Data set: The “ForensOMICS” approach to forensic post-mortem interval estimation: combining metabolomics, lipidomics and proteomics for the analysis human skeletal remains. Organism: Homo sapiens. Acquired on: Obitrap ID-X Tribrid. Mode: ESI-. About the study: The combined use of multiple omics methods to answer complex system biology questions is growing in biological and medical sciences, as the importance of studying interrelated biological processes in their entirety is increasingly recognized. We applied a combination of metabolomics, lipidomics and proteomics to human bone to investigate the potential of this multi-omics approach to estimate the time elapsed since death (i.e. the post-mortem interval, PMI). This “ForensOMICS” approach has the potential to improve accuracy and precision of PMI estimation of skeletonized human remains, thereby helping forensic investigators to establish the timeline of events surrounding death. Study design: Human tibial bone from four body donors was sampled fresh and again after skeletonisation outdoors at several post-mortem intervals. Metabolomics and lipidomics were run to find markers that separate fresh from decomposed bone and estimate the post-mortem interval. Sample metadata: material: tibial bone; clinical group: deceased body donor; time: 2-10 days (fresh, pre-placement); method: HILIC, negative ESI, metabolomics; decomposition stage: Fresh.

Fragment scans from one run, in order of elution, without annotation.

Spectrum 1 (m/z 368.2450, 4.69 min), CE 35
[mz 70.0906 abund 127 | mz 89.9535 abund 121 | mz 124.9077 abund 108 | mz 137.0642 abund 119 | mz 151.0951 abund 154 | mz 156.1955 abund 121 | mz 156.9974 abund 148 | mz 162.8073 abund 138 | mz 183.0491 abund 155 | mz 199.0442 abund 349 | mz 224.0759 abund 538 | mz 266.0133 abund 235 | mz 268.0656 abund 207 | mz 296.0971 abund 525 | mz 324.0916 abund 999]

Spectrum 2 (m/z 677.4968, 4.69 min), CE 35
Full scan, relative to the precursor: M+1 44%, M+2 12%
[mz 142.0456 abund 879 | mz 175.9143 abund 816 | mz 245.7307 abund 905 | mz 264.0981 abund 790 | mz 326.6781 abund 825 | mz 361.1800 abund 883 | mz 435.4062 abund 835 | mz 475.6736 abund 999]

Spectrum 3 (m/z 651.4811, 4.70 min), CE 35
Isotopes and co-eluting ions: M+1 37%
[mz 109.0606 abund 670 | mz 174.9552 abund 785 | mz 237.7507 abund 999 | mz 313.7896 abund 744 | mz 377.9680 abund 755 | mz 481.7859 abund 774 | mz 528.2468 abund 757]

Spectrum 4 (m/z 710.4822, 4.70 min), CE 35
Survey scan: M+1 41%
[mz 85.9024 abund 705 | mz 89.1083 abund 627 | mz 95.0536 abund 671 | mz 99.9302 abund 693 | mz 105.0425 abund 753 | mz 112.9855 abund 999 | mz 141.1305 abund 779 | mz 179.2148 abund 780 | mz 191.1008 abund 821 | mz 302.7910 abund 685 | mz 335.0980 abund 713 | mz 358.6860 abund 819 | mz 406.7025 abund 695 | mz 412.1523 abund 688 | mz 494.5719 abund 799 | mz 499.7650 abund 724]

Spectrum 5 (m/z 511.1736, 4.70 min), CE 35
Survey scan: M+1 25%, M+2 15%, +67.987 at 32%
[mz 78.0424 abund 146 | mz 79.0688 abund 138 | mz 97.9817 abund 161 | mz 102.9561 abund 327 | mz 262.8237 abund 161 | mz 315.0603 abund 345 | mz 321.1048 abund 200 | mz 328.8694 abund 193 | mz 333.0719 abund 669 | mz 465.1681 abund 999]

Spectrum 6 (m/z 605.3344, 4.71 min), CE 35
[mz 100.9330 abund 999 | mz 112.1104 abund 130 | mz 112.9849 abund 254 | mz 115.9201 abund 505 | mz 158.9745 abund 859 | mz 195.9169 abund 141 | mz 275.8893 abund 156 | mz 372.8261 abund 150]

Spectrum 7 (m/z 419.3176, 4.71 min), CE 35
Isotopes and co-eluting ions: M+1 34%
[mz 89.0237 abund 999 | mz 117.9394 abund 215 | mz 138.9437 abund 239 | mz 148.9559 abund 279 | mz 173.9603 abund 209 | mz 176.2219 abund 233 | mz 208.9281 abund 206 | mz 227.7578 abund 228 | mz 285.7154 abund 228 | mz 297.8145 abund 240 | mz 311.0840 abund 268 | mz 375.2721 abund 310]

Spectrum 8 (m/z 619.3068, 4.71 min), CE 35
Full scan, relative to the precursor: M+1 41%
[mz 91.9670 abund 167 | mz 100.9330 abund 422 | mz 115.9204 abund 427 | mz 154.9725 abund 190 | mz 158.9745 abund 999 | mz 482.2964 abund 189]

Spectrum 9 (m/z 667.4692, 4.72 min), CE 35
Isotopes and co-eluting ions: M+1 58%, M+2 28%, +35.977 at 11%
[mz 82.0258 abund 999 | mz 129.9328 abund 868 | mz 233.9205 abund 963 | mz 504.7769 abund 824]

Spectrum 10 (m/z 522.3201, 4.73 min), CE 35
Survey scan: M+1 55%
[mz 82.0773 abund 866 | mz 112.9847 abund 899 | mz 168.9112 abund 915 | mz 169.9617 abund 923 | mz 365.8809 abund 999 | mz 409.9899 abund 882]

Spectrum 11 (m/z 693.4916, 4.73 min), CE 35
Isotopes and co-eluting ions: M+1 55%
[mz 101.0868 abund 479 | mz 124.9487 abund 529 | mz 172.2095 abund 504 | mz 185.0304 abund 491 | mz 190.9753 abund 523 | mz 279.2309 abund 999 | mz 346.1337 abund 629 | mz 451.1757 abund 739 | mz 526.2067 abund 512 | mz 629.5216 abund 765 | mz 647.5272 abund 799]

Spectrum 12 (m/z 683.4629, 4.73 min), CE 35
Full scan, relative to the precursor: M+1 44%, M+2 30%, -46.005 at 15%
[mz 100.9329 abund 185 | mz 124.9285 abund 109 | mz 354.2404 abund 121 | mz 439.9765 abund 123 | mz 505.3185 abund 999 | mz 562.3343 abund 103 | mz 628.5363 abund 109 | mz 637.4134 abund 475]

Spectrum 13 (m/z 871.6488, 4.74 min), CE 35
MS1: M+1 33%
[mz 102.9382 abund 69 | mz 153.0269 abund 91 | mz 161.8828 abund 117 | mz 166.1331 abund 107 | mz 168.0417 abund 151 | mz 176.1183 abund 114 | mz 227.2452 abund 122 | mz 238.8744 abund 122 | mz 246.2898 abund 106 | mz 426.3381 abund 145 | mz 462.1916 abund 133 | mz 733.5221 abund 127 | mz 811.6290 abund 999 | mz 828.8121 abund 137]

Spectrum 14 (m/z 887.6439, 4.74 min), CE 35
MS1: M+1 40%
[mz 96.1232 abund 468 | mz 135.9751 abund 611 | mz 147.8116 abund 785 | mz 224.7771 abund 670 | mz 234.0512 abund 720 | mz 235.8530 abund 759 | mz 315.8766 abund 742 | mz 809.6180 abund 999 | mz 837.6068 abund 839]

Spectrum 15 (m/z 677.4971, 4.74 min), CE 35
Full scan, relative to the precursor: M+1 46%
[mz 198.9651 abund 991 | mz 365.7344 abund 875 | mz 415.4702 abund 909 | mz 442.7369 abund 999]

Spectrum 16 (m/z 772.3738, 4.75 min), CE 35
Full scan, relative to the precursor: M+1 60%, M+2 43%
[mz 96.0466 abund 153 | mz 100.9329 abund 726 | mz 115.9199 abund 545 | mz 119.0262 abund 156 | mz 131.0589 abund 180 | mz 155.9468 abund 193 | mz 158.9744 abund 552 | mz 325.7187 abund 218 | mz 366.0546 abund 294 | mz 370.0982 abund 217 | mz 462.2852 abund 930 | mz 594.3803 abund 999 | mz 726.4778 abund 480]

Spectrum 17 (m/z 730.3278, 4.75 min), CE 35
[mz 100.9335 abund 246 | mz 115.9202 abund 259 | mz 149.0332 abund 150 | mz 158.9758 abund 440 | mz 200.2374 abund 149 | mz 206.2387 abund 169 | mz 295.2944 abund 172 | mz 384.8938 abund 157 | mz 396.7526 abund 167 | mz 407.8233 abund 161 | mz 417.8015 abund 166 | mz 462.2881 abund 999 | mz 552.3389 abund 745 | mz 594.3876 abund 542 | mz 684.4366 abund 923]

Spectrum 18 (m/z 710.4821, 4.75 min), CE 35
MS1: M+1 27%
[mz 100.0279 abund 751 | mz 112.9860 abund 910 | mz 121.0021 abund 699 | mz 123.1557 abund 791 | mz 137.0388 abund 885 | mz 211.7681 abund 831 | mz 322.3260 abund 999 | mz 337.9061 abund 921 | mz 482.3615 abund 781 | mz 650.7411 abund 772]

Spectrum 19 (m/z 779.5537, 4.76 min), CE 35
[mz 96.0911 abund 160 | mz 112.1369 abund 169 | mz 125.0912 abund 167 | mz 125.0964 abund 999 | mz 149.8648 abund 250 | mz 168.0423 abund 361 | mz 187.0965 abund 324 | mz 255.2310 abund 363 | mz 297.2419 abund 959 | mz 541.3743 abund 306 | mz 693.1879 abund 302 | mz 719.5321 abund 798]

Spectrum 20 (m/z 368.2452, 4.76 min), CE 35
[mz 79.1119 abund 124 | mz 79.9569 abund 110 | mz 105.0889 abund 110 | mz 183.0495 abund 134 | mz 199.0444 abund 372 | mz 224.0760 abund 396 | mz 283.1144 abund 123 | mz 296.0964 abund 465 | mz 324.0913 abund 999]

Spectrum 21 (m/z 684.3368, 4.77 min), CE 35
[mz 112.9848 abund 990 | mz 157.8456 abund 381 | mz 158.9743 abund 428 | mz 199.2046 abund 456 | mz 210.0667 abund 430 | mz 283.6907 abund 421 | mz 505.3158 abund 645 | mz 506.3179 abund 999 | mz 554.7874 abund 461]

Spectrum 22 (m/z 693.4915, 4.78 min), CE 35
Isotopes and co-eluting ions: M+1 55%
[mz 123.1285 abund 894 | mz 132.9224 abund 814 | mz 149.1116 abund 763 | mz 167.9617 abund 797 | mz 199.2078 abund 840 | mz 201.8812 abund 718 | mz 344.9507 abund 853 | mz 531.7094 abund 999 | mz 582.9917 abund 731 | mz 625.0769 abund 955 | mz 629.3243 abund 991 | mz 629.5225 abund 958 | mz 647.5349 abund 928]

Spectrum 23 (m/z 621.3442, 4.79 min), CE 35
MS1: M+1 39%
[mz 80.0258 abund 184 | mz 87.0538 abund 178 | mz 93.1127 abund 205 | mz 100.9330 abund 801 | mz 115.9199 abund 318 | mz 116.1350 abund 207 | mz 158.9746 abund 999]

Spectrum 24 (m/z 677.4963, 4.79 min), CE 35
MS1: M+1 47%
[mz 98.3107 abund 59 | mz 127.3813 abund 52 | mz 146.0280 abund 53 | mz 173.4051 abund 999 | mz 179.2889 abund 62 | mz 229.7116 abund 60 | mz 279.0691 abund 62 | mz 337.5594 abund 54]

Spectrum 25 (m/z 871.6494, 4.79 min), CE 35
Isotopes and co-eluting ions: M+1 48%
[mz 119.9168 abund 72 | mz 168.0420 abund 158 | mz 274.3314 abund 87 | mz 344.2228 abund 100 | mz 462.1820 abund 135 | mz 505.1488 abund 101 | mz 811.6295 abund 999]

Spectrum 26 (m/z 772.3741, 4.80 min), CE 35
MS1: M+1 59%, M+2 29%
[mz 99.0335 abund 128 | mz 100.9328 abund 752 | mz 112.9608 abund 158 | mz 115.9200 abund 436 | mz 158.9745 abund 999 | mz 185.0116 abund 243 | mz 405.3531 abund 267 | mz 462.2872 abund 521 | mz 560.6758 abund 279 | mz 594.3808 abund 844 | mz 726.4775 abund 947]

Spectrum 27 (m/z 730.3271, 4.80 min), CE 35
[mz 100.9334 abund 426 | mz 115.9206 abund 330 | mz 132.1769 abund 184 | mz 158.9754 abund 630 | mz 315.7653 abund 201 | mz 462.2877 abund 999 | mz 526.8864 abund 206 | mz 552.3380 abund 952 | mz 594.3848 abund 663 | mz 684.4372 abund 662]

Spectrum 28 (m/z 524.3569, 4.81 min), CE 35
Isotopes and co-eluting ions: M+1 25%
[mz 72.0039 abund 773 | mz 106.8483 abund 863 | mz 112.9855 abund 859 | mz 166.1326 abund 935 | mz 168.0877 abund 830 | mz 432.4062 abund 799 | mz 460.0868 abund 999]

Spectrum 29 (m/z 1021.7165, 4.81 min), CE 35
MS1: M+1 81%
[mz 105.9124 abund 490 | mz 106.1442 abund 455 | mz 107.9761 abund 564 | mz 128.8754 abund 527 | mz 144.9258 abund 598 | mz 161.9025 abund 619 | mz 288.1289 abund 692 | mz 296.2693 abund 853 | mz 301.1595 abund 785 | mz 600.8511 abund 873 | mz 741.2091 abund 999]

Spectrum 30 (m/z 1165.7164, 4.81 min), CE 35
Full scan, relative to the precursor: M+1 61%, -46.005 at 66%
[mz 119.0248 abund 221 | mz 177.0837 abund 258 | mz 197.9876 abund 295 | mz 198.8482 abund 355 | mz 199.0621 abund 312 | mz 247.7806 abund 307 | mz 282.8779 abund 406 | mz 390.0442 abund 360 | mz 474.3414 abund 403 | mz 535.1932 abund 369 | mz 538.9481 abund 325 | mz 959.7175 abund 355 | mz 1038.0579 abund 376 | mz 1165.7141 abund 999]

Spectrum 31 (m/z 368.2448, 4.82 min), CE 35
[mz 156.9977 abund 154 | mz 160.1770 abund 125 | mz 182.0206 abund 143 | mz 183.0497 abund 210 | mz 191.1284 abund 132 | mz 199.0443 abund 183 | mz 217.8435 abund 143 | mz 224.0758 abund 633 | mz 234.2227 abund 141 | mz 268.0661 abund 198 | mz 284.7203 abund 135 | mz 296.0971 abund 668 | mz 324.0914 abund 999]

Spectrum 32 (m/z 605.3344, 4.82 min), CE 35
[mz 100.9330 abund 999 | mz 112.9847 abund 145 | mz 115.9200 abund 604 | mz 158.9745 abund 851 | mz 175.9916 abund 131 | mz 248.8985 abund 129 | mz 262.0756 abund 133 | mz 269.8932 abund 133 | mz 306.7737 abund 133 | mz 313.2215 abund 141 | mz 502.2890 abund 168]

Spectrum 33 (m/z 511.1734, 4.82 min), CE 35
[mz 102.9562 abund 264 | mz 146.9564 abund 167 | mz 152.9958 abund 157 | mz 168.9856 abund 175 | mz 182.9297 abund 155 | mz 189.0067 abund 153 | mz 230.7799 abund 180 | mz 238.9303 abund 336 | mz 315.0617 abund 362 | mz 333.0716 abund 999 | mz 387.1438 abund 205 | mz 425.9464 abund 212 | mz 465.1675 abund 656 | mz 492.7271 abund 200 | mz 494.1218 abund 170 | mz 500.4815 abund 175]

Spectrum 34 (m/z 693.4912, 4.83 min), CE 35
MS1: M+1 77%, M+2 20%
[mz 137.9133 abund 693 | mz 153.8053 abund 605 | mz 238.9039 abund 716 | mz 267.1033 abund 760 | mz 267.1194 abund 733 | mz 273.8440 abund 675 | mz 293.7378 abund 689 | mz 638.6318 abund 882 | mz 647.3354 abund 999 | mz 647.5287 abund 993]

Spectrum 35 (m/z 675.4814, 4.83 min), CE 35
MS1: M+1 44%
[mz 93.0514 abund 799 | mz 155.1320 abund 779 | mz 197.1147 abund 741 | mz 267.7240 abund 999 | mz 373.8045 abund 774 | mz 467.4940 abund 864 | mz 546.0101 abund 780 | mz 611.9795 abund 834]

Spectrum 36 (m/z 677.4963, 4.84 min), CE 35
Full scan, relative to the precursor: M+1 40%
[mz 109.1305 abund 579 | mz 275.2000 abund 714 | mz 353.1117 abund 679 | mz 387.8410 abund 999 | mz 395.0989 abund 686]

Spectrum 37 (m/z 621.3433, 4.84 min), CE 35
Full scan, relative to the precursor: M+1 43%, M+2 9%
[mz 79.0559 abund 79 | mz 100.1182 abund 82 | mz 100.9329 abund 982 | mz 112.1155 abund 70 | mz 115.9199 abund 420 | mz 146.9648 abund 79 | mz 158.9745 abund 999 | mz 171.9769 abund 73 | mz 197.1797 abund 81 | mz 512.4878 abund 75 | mz 515.8765 abund 84 | mz 520.9572 abund 85 | mz 592.2981 abund 88]

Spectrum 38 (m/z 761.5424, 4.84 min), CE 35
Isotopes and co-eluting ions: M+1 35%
[mz 89.9382 abund 94 | mz 112.9846 abund 187 | mz 134.1329 abund 145 | mz 168.0418 abund 389 | mz 184.0105 abund 174 | mz 401.6717 abund 191 | mz 488.4694 abund 191 | mz 627.2377 abund 211 | mz 663.9131 abund 243 | mz 701.5213 abund 999]

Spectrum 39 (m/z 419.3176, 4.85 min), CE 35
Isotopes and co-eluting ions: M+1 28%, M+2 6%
[mz 67.9911 abund 310 | mz 68.0218 abund 291 | mz 89.0237 abund 999 | mz 101.0605 abund 301 | mz 148.9560 abund 549 | mz 152.0271 abund 296 | mz 224.7478 abund 377 | mz 341.6781 abund 294 | mz 353.2971 abund 328 | mz 357.2812 abund 824]

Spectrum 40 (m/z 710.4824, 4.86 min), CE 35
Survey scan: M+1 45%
[mz 112.9854 abund 931 | mz 170.0823 abund 935 | mz 177.9967 abund 883 | mz 185.1304 abund 876 | mz 203.0103 abund 751 | mz 223.1345 abund 838 | mz 337.9291 abund 999]
